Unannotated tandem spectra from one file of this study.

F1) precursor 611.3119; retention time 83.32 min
611.312   1000
